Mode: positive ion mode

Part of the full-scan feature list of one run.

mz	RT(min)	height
302.879	0.12	1.2e1
300.871	0.14	9.1e0
144.972	0.15	1.6e1
110.987	0.15	9.1e0
126.981	0.17	8.1e0
146.960	0.19	1.0e1
298.107	0.19	8.1e0
195.924	0.20	7.1e0
112.965	0.22	7.1e0
124.965	0.22	5.8e0
295.917	0.24	4.1e0
158.011	0.25	7.9e0
304.878	0.27	1.1e1
102.975	0.27	9.1e0
108.968	0.27	8.1e0
149.962	0.27	8.1e0
302.872	0.29	1.2e1
103.972	0.29	1.2e1
101.014	0.29	7.1e0
179.079	0.29	6.1e0
156.979	0.31	1.1e1
161.979	0.31	8.1e0
185.992	0.32	1.2e1
179.006	0.32	1.0e1
128.958	0.34	1.2e1
211.444	0.36	6.3e0
135.981	0.36	6.1e0
282.066	0.36	6.1e0
161.984	0.39	1.0e1
113.945	0.39	5.8e0
155.976	0.41	6.9e0
112.962	0.42	1.2e1
195.921	0.44	6.1e0
133.983	0.46	8.1e0
341.834	0.46	8.1e0
100.017	0.46	6.1e0
196.005	0.46	3.0e0
302.873	0.48	1.4e1
299.089	0.48	7.1e0
161.977	0.49	1.1e1
101.102	0.49	5.1e0
221.096	0.51	1.0e1
163.973	0.51	9.1e0
103.968	0.53	1.6e1
185.999	0.53	1.2e1
402.777	0.53	5.1e0
303.865	0.54	5.1e0
179.081	0.56	6.1e0
187.998	0.56	6.1e0
553.683	0.56	5.1e0
146.963	0.58	1.5e1
109.976	0.58	5.1e0
253.874	0.58	4.1e0
159.973	0.59	8.1e0
282.069	0.61	8.1e0
179.003	0.63	1.4e1
108.969	0.66	1.3e1
236.951	0.66	1.0e1
450.023	1.02	1.6e1
109.036	1.02	1.3e1
471.022	1.04	1.7e1
298.106	1.07	1.5e1
129.023	1.07	1.5e1
161.054	1.09	1.1e1
135.037	1.12	1.5e1
234.984	1.16	1.6e1
643.956	1.17	1.1e1
288.946	1.19	1.5e1
660.067	1.21	1.7e1
184.041	1.24	1.7e1
164.030	1.24	1.4e1
223.077	1.29	1.6e1
137.969	1.29	1.3e1
110.984	1.31	6.1e0
114.961	1.33	1.7e1
125.973	1.33	1.1e1
116.959	1.33	5.1e0
223.082	1.34	1.3e1
137.974	1.36	1.6e1
140.964	1.36	1.2e1
221.092	1.38	1.1e1
114.046	1.46	1.0e1
147.085	1.48	1.4e1
148.063	1.55	9.9e0
116.958	1.55	7.1e0
161.979	1.56	1.3e1
179.082	1.56	6.1e0
179.001	1.58	1.1e1
195.937	1.58	1.1e1
341.044	1.58	6.1e0
178.046	1.62	7.1e0
146.969	1.63	1.3e1
153.136	1.63	6.1e0
171.986	1.65	1.3e1
224.079	1.67	6.1e0
139.014	1.68	1.3e1
108.969	1.68	9.1e0
227.990	1.68	8.1e0
124.963	1.70	5.1e0
153.965	1.73	4.1e0
133.987	1.75	9.1e0
101.102	1.75	8.6e0
104.111	1.75	8.1e0
128.037	1.75	8.1e0
161.980	1.77	1.3e1
116.965	1.77	1.0e1
380.863	1.77	8.1e0
109.972	1.80	6.1e0
161.975	1.82	1.2e1
223.998	1.82	7.1e0
125.974	1.84	1.6e1
223.075	1.84	1.3e1
103.971	1.85	1.7e1
282.066	1.85	7.1e0
146.074	1.89	9.1e0
116.075	1.90	3.2e0
265.106	1.92	1.3e1
175.995	1.94	8.1e0
153.140	1.96	7.1e0
115.045	1.99	1.4e1
382.854	1.99	8.4e0
211.076	2.02	1.5e1
290.006	2.04	6.1e0
156.976	2.06	7.1e0
383.866	2.07	1.3e1
158.014	2.07	7.1e0
108.967	2.07	6.1e0
304.872	2.09	5.1e0
128.039	2.11	6.1e0
101.102	2.11	6.1e0
161.980	2.16	1.3e1
178.999	2.16	1.3e1
211.440	2.16	6.1e0
313.926	2.16	5.1e0
125.975	2.18	1.8e1
135.981	2.21	1.5e1
155.978	2.21	8.1e0
187.937	2.21	5.4e0
494.010	2.21	5.1e0
101.514	2.24	1.6e1
179.009	2.24	1.5e1
308.097	2.24	6.2e0
153.965	2.26	9.1e0
110.987	2.26	7.8e0
144.967	2.28	8.1e0
111.025	2.30	5.1e0
102.514	2.31	1.0e1
289.989	2.31	5.1e0
124.965	2.33	1.2e1
119.973	2.35	1.1e1
159.973	2.35	9.1e0
126.977	2.35	7.9e0
161.981	2.38	1.3e1
101.099	2.38	3.0e0
128.042	2.40	5.1e0
272.892	2.40	5.1e0
128.961	2.41	1.7e1
382.861	2.41	1.1e1
197.940	2.41	4.1e0
149.937	2.43	7.2e0
307.091	2.45	1.5e1
114.963	2.45	1.3e1
144.972	2.45	1.1e1
211.438	2.45	5.1e0
185.997	2.47	1.6e1
112.964	2.47	1.0e1
126.979	2.48	9.9e0
161.978	2.48	5.4e0
112.959	2.48	4.1e0
223.074	2.50	1.5e1
108.968	2.50	1.5e1
119.967	2.50	1.3e1
103.970	2.50	9.1e0
146.965	2.50	8.1e0
109.976	2.55	7.1e0
263.921	2.55	5.1e0
149.946	2.57	7.1e0
130.973	2.58	1.7e1
113.945	2.58	6.1e0
179.080	2.60	6.1e0
224.004	2.60	6.1e0
153.965	2.64	6.1e0
144.970	2.65	8.1e0
156.974	2.65	7.9e0
108.522	2.65	5.1e0
100.967	2.67	1.0e1
379.857	2.67	8.1e0
128.044	2.67	6.2e0
281.068	2.70	1.7e1
298.100	2.70	5.1e0
179.000	2.72	1.3e1
135.983	2.72	1.1e1
142.971	2.74	8.4e0
141.999	2.75	1.2e1
179.005	2.81	1.0e1
149.031	2.81	5.1e0
110.984	2.84	9.6e0
100.963	2.86	1.2e1
102.513	2.86	5.1e0
124.966	2.94	1.1e1
